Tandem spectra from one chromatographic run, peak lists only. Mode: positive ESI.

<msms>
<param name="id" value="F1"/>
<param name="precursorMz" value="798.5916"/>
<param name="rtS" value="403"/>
<productMz>71.095 113.133 149.023 162.955 167.035 184.073 261.148 279.157 391.283 408.314 738.456 739.439 739.465 739.505 760.575 762.474</productMz>
<height>1.0 3.5 20.1 1.7 8.2 17.7 7.4 8.2 100.0 3.8 1.6 3.3 17.1 1.2 2.0 3.6</height>
</msms>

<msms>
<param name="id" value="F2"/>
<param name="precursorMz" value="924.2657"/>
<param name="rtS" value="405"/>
<productMz>221.084 223.064 266.999 281.051 285.008 297.082 299.060 341.018 355.070 359.028 371.100 415.035 429.087 445.119 463.131 503.107 519.137 577.127 651.140 873.196 889.230 924.266</productMz>
<height>1.4 2.8 2.9 6.8 1.1 2.8 1.5 10.7 36.1 2.3 34.7 1.7 29.2 21.4 0.8 4.8 4.5 1.2 1.6 1.0 16.3 100.0</height>
</msms>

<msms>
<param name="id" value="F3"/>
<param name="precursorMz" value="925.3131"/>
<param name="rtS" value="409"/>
<productMz>223.063 266.999 281.051 282.052 297.082 299.061 341.018 342.018 355.070 356.070 359.026 371.100 372.101 429.087 430.088 445.119 446.120 503.107 504.105 519.137 520.138 890.228</productMz>
<height>10.5 9.7 20.9 9.6 7.5 5.4 32.5 16.7 100.0 69.0 5.6 93.2 62.7 72.9 62.2 47.3 48.2 9.1 12.7 8.5 11.4 78.8</height>
</msms>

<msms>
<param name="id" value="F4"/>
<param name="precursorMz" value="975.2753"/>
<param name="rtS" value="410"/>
<productMz>69.047 975.268</productMz>
<height>11.3 100.0</height>
</msms>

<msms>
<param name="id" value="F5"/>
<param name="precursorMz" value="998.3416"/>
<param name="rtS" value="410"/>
<productMz>88.114 89.117 809.570 963.261 998.335</productMz>
<height>28.7 12.4 9.3 25.4 100.0</height>
</msms>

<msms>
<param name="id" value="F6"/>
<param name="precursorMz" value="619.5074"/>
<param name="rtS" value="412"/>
<productMz>228.272 243.102 297.148 299.171 341.206 353.207 414.268 507.379 619.506</productMz>
<height>1.7 3.4 5.7 15.3 6.1 10.4 6.8 10.0 100.0</height>
</msms>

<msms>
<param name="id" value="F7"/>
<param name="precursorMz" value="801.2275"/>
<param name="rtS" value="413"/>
<productMz>59.063 149.027 150.034 184.074 280.172 391.286 462.301 603.533 609.535 625.506 625.536 626.515 733.512 733.549 741.554 749.496 749.515 750.497 791.611 792.601 793.618 801.230</productMz>
<height>15.5 2.8 2.8 3.9 3.8 4.5 3.7 15.5 7.1 12.9 7.5 10.0 6.2 4.6 3.1 11.0 3.1 3.1 3.2 53.6 67.3 100.0</height>
</msms>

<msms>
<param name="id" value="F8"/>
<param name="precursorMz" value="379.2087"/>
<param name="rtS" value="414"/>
<productMz>98.978 101.063 149.022 154.930 172.942 196.943 214.951 216.949 230.979 232.961 256.956 256.974 256.998 258.942 258.959 258.978 274.979 275.017 276.970</productMz>
<height>8.7 4.1 24.0 5.1 13.2 9.6 100.0 8.1 2.1 14.7 11.0 18.3 7.3 11.0 7.4 11.0 7.6 21.3 15.2</height>
</msms>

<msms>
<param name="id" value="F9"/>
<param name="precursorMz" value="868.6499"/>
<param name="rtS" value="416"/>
<productMz>184.072 478.396 502.321 685.457 749.496 808.576 808.612 810.599 868.647</productMz>
<height>8.6 3.2 1.2 1.2 2.2 8.9 1.4 100.0 17.4</height>
</msms>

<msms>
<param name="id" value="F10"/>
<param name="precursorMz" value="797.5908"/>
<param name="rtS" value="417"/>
<productMz>184.073 185.074 414.261 506.371 625.517 737.400 738.502 738.520 739.631 749.494 749.516 784.054 786.563 786.592 797.579</productMz>
<height>37.2 1.4 7.2 2.4 13.3 12.0 4.3 2.9 12.5 9.2 14.6 4.5 1.5 100.0 24.8</height>
</msms>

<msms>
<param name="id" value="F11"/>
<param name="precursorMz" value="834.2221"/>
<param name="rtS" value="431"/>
<productMz>184.072 223.070 267.001 281.051 299.060 341.016 355.070 357.072 371.101 429.091 445.120 503.114 515.207 595.970 618.603 651.543 667.966 714.037 746.585 774.595 803.993 834.220</productMz>
<height>2.1 2.6 7.6 9.8 8.7 8.3 29.0 2.9 29.2 18.5 14.8 7.0 1.8 3.8 3.9 2.0 3.0 6.2 3.2 8.7 4.4 100.0</height>
</msms>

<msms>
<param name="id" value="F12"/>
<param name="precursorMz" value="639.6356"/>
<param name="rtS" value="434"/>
<productMz>88.113 102.125 248.163 264.263 283.275 311.295 534.527 542.422 552.529 566.251 577.332 639.628</productMz>
<height>43.1 2.3 3.6 18.4 2.6 9.8 3.1 12.5 9.0 3.7 1.8 100.0</height>
</msms>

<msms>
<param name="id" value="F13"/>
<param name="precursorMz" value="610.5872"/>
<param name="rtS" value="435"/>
<productMz>59.064 59.088 221.085 281.051 313.264 318.115 355.065 400.988 415.043 490.253 575.491 610.591</productMz>
<height>11.7 9.2 13.1 60.2 4.2 8.5 100.0 43.1 32.5 10.6 5.7 41.4</height>
</msms>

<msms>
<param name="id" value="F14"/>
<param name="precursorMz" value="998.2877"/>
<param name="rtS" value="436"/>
<productMz>221.084 223.063 266.998 281.051 285.009 297.083 299.061 341.018 355.070 359.029 371.101 415.037 429.088 445.119 503.107 519.139 593.161 725.165 741.193 947.221 963.250 998.286</productMz>
<height>1.3 1.9 2.6 8.3 0.9 2.1 1.9 9.3 30.0 1.7 31.4 2.0 24.0 20.6 12.3 4.3 0.9 1.3 0.9 1.2 17.8 100.0</height>
</msms>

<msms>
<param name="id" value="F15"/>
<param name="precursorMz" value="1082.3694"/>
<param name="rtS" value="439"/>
<productMz>100.114 101.115 102.126 102.132 104.108 1082.366</productMz>
<height>9.4 2.0 9.0 8.4 1.4 100.0</height>
</msms>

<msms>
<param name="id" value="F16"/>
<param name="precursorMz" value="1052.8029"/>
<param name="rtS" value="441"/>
<productMz>413.273 537.394 538.396 539.107 845.451 990.512 990.583 992.552 992.655 1052.798</productMz>
<height>3.6 100.0 98.5 2.1 1.3 1.0 2.8 1.2 1.4 26.1</height>
</msms>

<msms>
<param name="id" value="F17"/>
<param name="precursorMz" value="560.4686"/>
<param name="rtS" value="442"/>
<productMz>441.318 500.249 560.477</productMz>
<height>3.5 11.1 100.0</height>
</msms>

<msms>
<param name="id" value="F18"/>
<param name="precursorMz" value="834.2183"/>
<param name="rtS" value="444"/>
<productMz>149.044 223.063 265.019 266.999 268.978 281.052 285.006 297.081 299.064 341.017 355.070 359.028 371.102 429.087 445.119 447.099 503.101 519.129 774.583 817.218 831.540 834.220</productMz>
<height>0.7 4.5 0.7 4.1 0.7 7.8 1.1 2.6 2.0 12.8 41.0 1.9 39.1 18.6 22.9 2.0 1.3 0.8 0.6 0.7 0.9 100.0</height>
</msms>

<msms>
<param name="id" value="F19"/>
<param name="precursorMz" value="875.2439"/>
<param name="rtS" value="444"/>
<productMz>59.063 575.502 577.514 601.514 601.540 875.248</productMz>
<height>8.6 15.3 10.4 5.8 6.2 100.0</height>
</msms>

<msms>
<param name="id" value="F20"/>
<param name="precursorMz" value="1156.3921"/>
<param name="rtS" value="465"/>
<productMz>100.114 102.129 765.573 1096.237 1125.185 1156.403</productMz>
<height>1.4 13.9 4.6 4.1 5.6 100.0</height>
</msms>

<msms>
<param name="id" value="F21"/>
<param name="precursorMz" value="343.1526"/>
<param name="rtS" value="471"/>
<productMz>80.955 88.114 105.035 163.077 164.955 212.932 214.918 223.032 240.231 282.976 326.312</productMz>
<height>7.6 2.0 21.5 100.0 2.7 6.1 6.2 3.1 43.2 62.8 11.4</height>
</msms>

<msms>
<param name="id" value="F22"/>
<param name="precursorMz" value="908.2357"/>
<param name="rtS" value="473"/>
<productMz>223.063 267.000 281.051 285.010 297.082 299.061 341.017 355.070 359.029 371.101 373.083 415.041 429.087 445.120 447.099 503.108 519.138 521.121 595.136 890.210 908.236</productMz>
<height>1.9 1.8 5.8 0.9 2.6 1.7 6.5 23.2 1.4 25.6 0.9 0.9 11.8 18.4 0.5 2.3 3.3 1.2 0.7 0.7 100.0</height>
</msms>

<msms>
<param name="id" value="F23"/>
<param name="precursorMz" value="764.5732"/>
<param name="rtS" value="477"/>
<productMz>60.085 102.128 327.287 400.993 413.257 415.001 519.136 537.388 579.531 660.144 726.476 764.572</productMz>
<height>0.7 13.7 0.6 3.1 1.9 1.3 1.1 4.2 12.3 1.6 1.7 100.0</height>
</msms>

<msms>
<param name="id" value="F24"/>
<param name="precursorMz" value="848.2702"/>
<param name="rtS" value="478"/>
<productMz>149.043 221.081 266.985 266.995 268.973 281.053 297.086 299.062 341.014 355.068 355.095 371.102 429.090 445.122 471.058 503.144 519.142 729.378 743.972 848.269</productMz>
<height>0.7 0.6 2.1 0.9 2.8 5.2 4.7 1.5 9.4 26.9 0.8 40.4 18.1 16.4 1.9 2.9 7.9 4.7 2.4 100.0</height>
</msms>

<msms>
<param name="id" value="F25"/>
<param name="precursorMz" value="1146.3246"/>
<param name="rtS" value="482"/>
<productMz>221.085 223.064 266.999 281.052 297.083 299.062 341.018 355.071 359.029 371.102 415.036 429.089 445.121 503.108 519.139 577.126 651.145 889.233 1095.258 1111.288 1142.637 1146.325</productMz>
<height>1.1 0.8 1.2 3.9 1.1 1.1 4.3 18.4 1.1 18.8 1.1 16.0 14.1 6.0 3.0 1.5 0.9 0.9 1.5 17.0 0.8 100.0</height>
</msms>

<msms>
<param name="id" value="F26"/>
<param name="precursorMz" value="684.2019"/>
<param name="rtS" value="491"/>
<productMz>73.049 147.066 149.046 207.032 221.084 225.043 266.999 281.050 285.010 295.102 299.060 324.986 341.018 355.070 359.029 371.111 400.985 429.087 445.122 475.003 489.051 684.202</productMz>
<height>0.7 1.0 0.7 2.1 4.9 1.3 1.7 3.2 0.9 1.3 0.6 1.0 18.5 12.3 3.4 0.6 1.9 30.5 0.7 1.1 1.2 100.0</height>
</msms>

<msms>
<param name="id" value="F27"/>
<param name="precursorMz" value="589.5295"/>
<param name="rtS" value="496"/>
<productMz>59.063 427.302 476.330 485.167 529.080 589.528</productMz>
<height>61.0 1.5 2.7 2.7 2.8 100.0</height>
</msms>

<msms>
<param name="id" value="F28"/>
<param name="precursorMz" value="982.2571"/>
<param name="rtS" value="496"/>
<productMz>207.030 223.065 266.999 281.050 285.009 297.082 299.062 341.017 355.070 359.027 371.101 373.085 415.032 429.087 445.118 503.109 519.134 577.124 593.162 982.254</productMz>
<height>0.7 1.2 1.9 4.0 0.7 2.3 1.4 5.8 21.4 1.1 24.0 0.5 1.4 10.4 15.4 2.3 3.3 0.5 0.7 100.0</height>
</msms>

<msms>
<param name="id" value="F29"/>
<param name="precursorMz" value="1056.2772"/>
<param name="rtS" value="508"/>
<productMz>223.063 266.999 281.051 297.082 299.059 341.016 355.069 359.028 371.101 415.037 429.088 445.118 503.105 519.137 1056.274</productMz>
<height>0.8 0.9 3.3 1.4 0.8 4.4 14.5 0.7 18.9 0.5 8.6 13.6 2.3 2.3 100.0</height>
</msms>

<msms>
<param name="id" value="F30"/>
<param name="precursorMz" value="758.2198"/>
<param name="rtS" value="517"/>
<productMz>147.065 149.044 207.032 221.083 225.042 267.000 281.051 295.101 299.061 326.965 341.017 355.070 359.028 369.121 415.035 429.088 503.106 741.190 758.218</productMz>
<height>1.0 0.7 1.1 2.9 0.6 0.7 13.4 1.1 3.8 1.4 7.5 5.3 1.6 0.6 5.9 9.6 12.4 0.5 100.0</height>
</msms>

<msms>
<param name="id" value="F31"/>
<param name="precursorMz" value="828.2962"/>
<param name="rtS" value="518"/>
<productMz>88.113 358.424 589.410 828.302</productMz>
<height>84.1 3.3 10.6 100.0</height>
</msms>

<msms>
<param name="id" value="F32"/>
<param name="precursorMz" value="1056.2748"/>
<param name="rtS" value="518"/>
<productMz>223.062 266.997 281.052 297.083 299.061 341.018 355.069 359.028 371.100 373.080 415.035 429.087 445.119 503.106 519.141 593.155 1056.273</productMz>
<height>0.7 0.8 3.2 1.4 1.0 3.6 15.1 1.1 20.7 0.6 0.5 9.0 13.4 2.5 2.8 0.5 100.0</height>
</msms>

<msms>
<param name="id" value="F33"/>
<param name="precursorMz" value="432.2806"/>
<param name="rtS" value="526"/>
<productMz>88.113 88.121 89.059 119.083 133.090 135.080 177.109 181.017 221.151 281.105 292.881 327.184 327.941 369.345 387.937 397.268 415.201 415.215 415.251 432.276</productMz>
<height>5.8 1.4 11.6 3.3 13.7 1.8 9.2 4.1 11.4 9.0 3.9 4.2 2.8 1.5 3.0 3.1 3.1 4.7 100.0 57.4</height>
</msms>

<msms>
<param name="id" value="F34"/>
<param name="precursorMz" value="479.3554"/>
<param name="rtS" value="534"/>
<productMz>88.113 89.117 260.957 314.956 340.944 358.921 358.956 358.969 377.014 399.309 402.238</productMz>
<height>100.0 22.7 1.3 1.2 1.2 1.7 1.7 1.8 4.0 4.0 1.8</height>
</msms>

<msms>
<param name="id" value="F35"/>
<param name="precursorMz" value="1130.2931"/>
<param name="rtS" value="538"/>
<productMz>223.062 266.997 281.051 297.081 299.061 341.018 355.069 359.028 371.100 415.039 429.088 445.118 503.106 519.139 1130.293</productMz>
<height>0.5 0.5 2.1 1.0 0.7 3.1 11.4 0.7 16.2 0.6 7.7 11.3 1.9 2.2 100.0</height>
</msms>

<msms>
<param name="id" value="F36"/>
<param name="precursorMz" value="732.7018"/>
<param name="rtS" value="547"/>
<productMz>88.113 184.073 193.015 373.277 715.513 715.593 732.698</productMz>
<height>15.8 1.6 1.4 0.6 1.1 5.2 100.0</height>
</msms>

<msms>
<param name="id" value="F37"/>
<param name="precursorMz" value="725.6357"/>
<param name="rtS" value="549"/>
<productMz>59.062 335.124 335.222 413.260 725.635</productMz>
<height>15.6 25.8 10.1 29.3 100.0</height>
</msms>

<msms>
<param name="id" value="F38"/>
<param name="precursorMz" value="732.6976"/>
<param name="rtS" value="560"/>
<productMz>88.113 184.075 385.350 672.694 730.311 732.698</productMz>
<height>15.4 1.4 0.8 0.6 0.6 100.0</height>
</msms>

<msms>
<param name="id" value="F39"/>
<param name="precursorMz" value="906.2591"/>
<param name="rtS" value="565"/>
<productMz>207.031 221.084 266.999 281.051 295.102 299.063 341.018 355.070 359.029 369.121 415.035 429.087 489.052 503.107 577.124 651.144 889.225 906.257</productMz>
<height>0.6 2.9 0.5 3.1 1.2 0.7 4.3 12.1 0.9 0.5 1.4 18.7 0.7 1.4 0.7 0.6 1.3 100.0</height>
</msms>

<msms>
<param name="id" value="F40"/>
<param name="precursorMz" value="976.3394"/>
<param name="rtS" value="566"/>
<productMz>88.112 916.054 976.326</productMz>
<height>51.9 2.0 100.0</height>
</msms>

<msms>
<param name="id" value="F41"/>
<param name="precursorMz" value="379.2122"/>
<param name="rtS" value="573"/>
<productMz>149.023 154.932 172.948 196.943 198.955 214.952 232.961 256.958 256.994 257.008 258.967 274.973 275.013 276.962 293.033 316.906 318.879 318.943 319.002 319.130 336.975 362.209</productMz>
<height>25.1 12.5 6.1 8.2 7.7 100.0 14.8 17.4 7.5 11.2 31.2 28.3 25.7 23.9 13.3 8.3 18.0 22.1 18.0 5.5 15.6 5.9</height>
</msms>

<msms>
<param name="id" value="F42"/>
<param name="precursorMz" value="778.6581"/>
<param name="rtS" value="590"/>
<productMz>193.015 209.011 221.047 237.043 239.057 253.037 461.292 473.328 479.300 489.325 491.339 507.332 507.437 521.454 533.454 535.468 725.612 731.581 743.620 760.637 761.628 778.661</productMz>
<height>2.5 3.2 11.3 9.7 3.4 3.3 4.3 15.1 4.3 3.9 20.9 3.6 4.4 3.2 2.3 2.2 6.0 6.5 100.0 2.2 24.0 83.7</height>
</msms>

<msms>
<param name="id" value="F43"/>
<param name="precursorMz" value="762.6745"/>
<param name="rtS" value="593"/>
<productMz>88.113 133.088 177.112 184.072 185.074 222.046 243.235 355.101 369.349 413.264 702.219 727.508 744.621 745.413 745.532 745.629 760.219 762.664</productMz>
<height>19.9 2.4 1.2 11.0 2.0 2.2 4.7 9.9 2.9 9.2 3.2 3.2 4.1 1.6 16.0 1.6 2.5 100.0</height>
</msms>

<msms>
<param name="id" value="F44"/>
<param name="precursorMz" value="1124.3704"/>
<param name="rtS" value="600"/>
<productMz>88.111 1064.063 1088.881</productMz>
<height>100.0 54.1 32.0</height>
</msms>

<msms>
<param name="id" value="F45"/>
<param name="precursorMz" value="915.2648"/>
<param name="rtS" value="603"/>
<productMz>88.117 223.068 281.055 297.084 299.075 341.016 355.068 371.101 429.089 445.114 445.136 503.111 571.461 573.483 599.492 601.529 603.529 615.512 811.151 897.734 897.761 915.266</productMz>
<height>3.3 5.2 11.7 5.5 4.4 11.7 52.4 35.2 23.4 12.7 4.7 5.7 3.8 25.5 3.1 7.8 100.0 3.2 3.6 10.5 8.6 55.8</height>
</msms>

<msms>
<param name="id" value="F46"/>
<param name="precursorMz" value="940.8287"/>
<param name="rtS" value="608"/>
<productMz>88.112 629.554 878.526 925.702 940.819</productMz>
<height>14.5 5.2 7.2 1.1 100.0</height>
</msms>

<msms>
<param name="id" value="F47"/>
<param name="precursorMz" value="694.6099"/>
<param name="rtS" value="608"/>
<productMz>135.080 149.135 151.074 153.090 163.150 187.110 191.106 191.179 205.120 205.195 219.136 247.240 253.251 265.253 417.335 457.368 471.373 485.399 579.532 595.517 677.591 694.615</productMz>
<height>3.6 3.5 2.9 6.9 3.4 2.7 3.7 3.8 7.3 3.7 8.6 3.6 3.5 6.1 7.4 20.5 5.1 8.2 95.2 3.9 42.2 100.0</height>
</msms>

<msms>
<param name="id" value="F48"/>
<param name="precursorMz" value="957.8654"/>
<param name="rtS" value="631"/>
<productMz>100.112 291.237 348.262 940.749 940.775 957.869</productMz>
<height>2.0 8.1 1.3 32.9 44.0 100.0</height>
</msms>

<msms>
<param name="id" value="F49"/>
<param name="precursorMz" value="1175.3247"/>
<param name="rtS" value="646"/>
<productMz>225.040 281.052 297.087 341.018 355.068 356.074 368.652 369.360 371.097 371.112 372.109 429.102 430.092 445.124 445.142 446.117 503.098 504.118 519.166 565.525 577.128 1175.334</productMz>
<height>1.8 14.7 3.0 17.1 27.6 2.2 2.3 4.5 15.5 2.0 9.0 3.6 6.1 18.2 3.7 15.8 5.3 6.6 5.3 2.8 4.2 100.0</height>
</msms>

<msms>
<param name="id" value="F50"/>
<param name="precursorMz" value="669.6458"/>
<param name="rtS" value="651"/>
<productMz>135.116 136.119 147.116 149.133 161.133 162.135 175.149 176.152 189.164 190.167 205.195 244.214 245.215 258.229 261.249 279.092 288.277 314.291 369.349 370.355 371.357 372.362</productMz>
<height>1.4 1.3 2.1 2.1 2.5 2.2 1.4 1.9 1.4 2.3 1.4 2.1 1.5 1.4 1.4 1.4 1.8 1.3 26.7 71.9 100.0 39.7</height>
</msms>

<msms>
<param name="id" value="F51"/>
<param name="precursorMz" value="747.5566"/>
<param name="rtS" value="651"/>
<productMz>109.097 135.119 147.115 161.130 175.152 215.177 219.204 233.224 243.209 247.241 259.248 287.274 319.195 337.204 358.058 369.349 379.218 413.251 745.153 747.556</productMz>
<height>0.6 0.9 1.6 1.8 1.5 1.2 0.8 1.6 1.1 1.8 1.8 1.1 23.5 5.3 0.6 29.8 10.9 0.6 1.4 100.0</height>
</msms>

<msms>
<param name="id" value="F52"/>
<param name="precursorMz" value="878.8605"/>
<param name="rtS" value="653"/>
<productMz>265.255 551.500 577.518 579.533 605.548 607.563 861.786</productMz>
<height>1.4 1.5 81.7 92.9 100.0 2.0 1.7</height>
</msms>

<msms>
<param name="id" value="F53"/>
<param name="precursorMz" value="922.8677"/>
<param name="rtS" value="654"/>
<productMz>74.097 88.115 269.304 515.434 532.435 532.455 887.732 922.869</productMz>
<height>9.0 9.7 6.9 33.4 14.5 4.8 9.4 100.0</height>
</msms>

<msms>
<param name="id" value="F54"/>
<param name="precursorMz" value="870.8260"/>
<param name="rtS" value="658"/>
<productMz>253.255 578.737 579.531 580.540 581.539 581.678 582.543 583.548 785.631 868.029 868.078 870.829</productMz>
<height>2.9 0.7 19.8 20.5 38.9 1.8 50.6 30.8 0.5 2.2 0.5 100.0</height>
</msms>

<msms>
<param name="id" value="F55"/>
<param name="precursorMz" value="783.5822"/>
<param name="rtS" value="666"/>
<productMz>147.112 184.064 184.078 185.075 287.272 295.196 313.210 355.206 355.225 369.348 393.303 723.552 741.566 759.586 783.591</productMz>
<height>1.1 1.2 3.2 3.9 2.0 2.9 2.1 2.7 1.1 59.9 1.2 40.2 18.6 2.4 100.0</height>
</msms>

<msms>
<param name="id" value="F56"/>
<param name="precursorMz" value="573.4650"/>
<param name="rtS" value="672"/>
<productMz>59.062 88.113 182.192 183.192 252.986 253.981 355.278 415.277 453.177 453.232 453.280 453.307 471.200 494.934 513.184 513.226 513.256 513.352 538.315 556.334 556.381 573.459</productMz>
<height>35.6 8.5 8.9 12.3 7.9 9.2 7.8 21.9 19.4 10.6 5.3 5.3 5.4 5.5 5.6 11.2 13.1 7.5 7.7 9.8 5.9 100.0</height>
</msms>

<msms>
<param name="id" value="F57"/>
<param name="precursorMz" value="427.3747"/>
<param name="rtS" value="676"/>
<productMz>88.113 102.130 104.995 185.119 220.973 262.984 280.975 296.994 323.020 324.328 325.003 325.164 337.864 341.040 344.985 355.873 357.054 367.103 367.140 391.214 410.229 427.372</productMz>
<height>11.7 49.2 19.1 73.3 18.5 92.4 22.6 17.9 11.2 39.2 28.0 14.9 11.4 19.1 100.0 15.6 11.7 15.9 31.8 12.3 12.6 51.4</height>
</msms>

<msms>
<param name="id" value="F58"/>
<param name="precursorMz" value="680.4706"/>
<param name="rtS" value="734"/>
<productMz>439.204 495.266 551.328 600.465 607.392 663.453 680.477</productMz>
<height>5.9 23.9 31.5 3.1 37.4 100.0 18.3</height>
</msms>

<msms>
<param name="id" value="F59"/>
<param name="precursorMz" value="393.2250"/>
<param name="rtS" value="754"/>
<productMz>57.072 71.087 72.091 113.134 114.136 121.027 149.023 150.026 151.028 167.034 168.036 169.039 263.155 271.939 272.936 279.160 280.161 281.166 290.952 311.136 333.001 333.022</productMz>
<height>2.7 5.6 1.6 3.0 1.6 2.0 100.0 88.3 55.8 9.7 11.5 9.4 1.9 1.3 9.0 2.9 5.6 8.4 2.8 2.8 1.7 2.2</height>
</msms>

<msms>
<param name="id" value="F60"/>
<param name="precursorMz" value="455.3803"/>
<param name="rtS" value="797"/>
<productMz>88.113 102.128 302.137 321.210 394.981 413.268 414.269</productMz>
<height>1.9 2.1 4.1 1.9 1.2 6.0 100.0</height>
</msms>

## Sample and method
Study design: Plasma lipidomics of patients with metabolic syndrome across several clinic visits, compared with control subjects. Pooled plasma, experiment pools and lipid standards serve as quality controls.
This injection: run type: pooled QC
Study: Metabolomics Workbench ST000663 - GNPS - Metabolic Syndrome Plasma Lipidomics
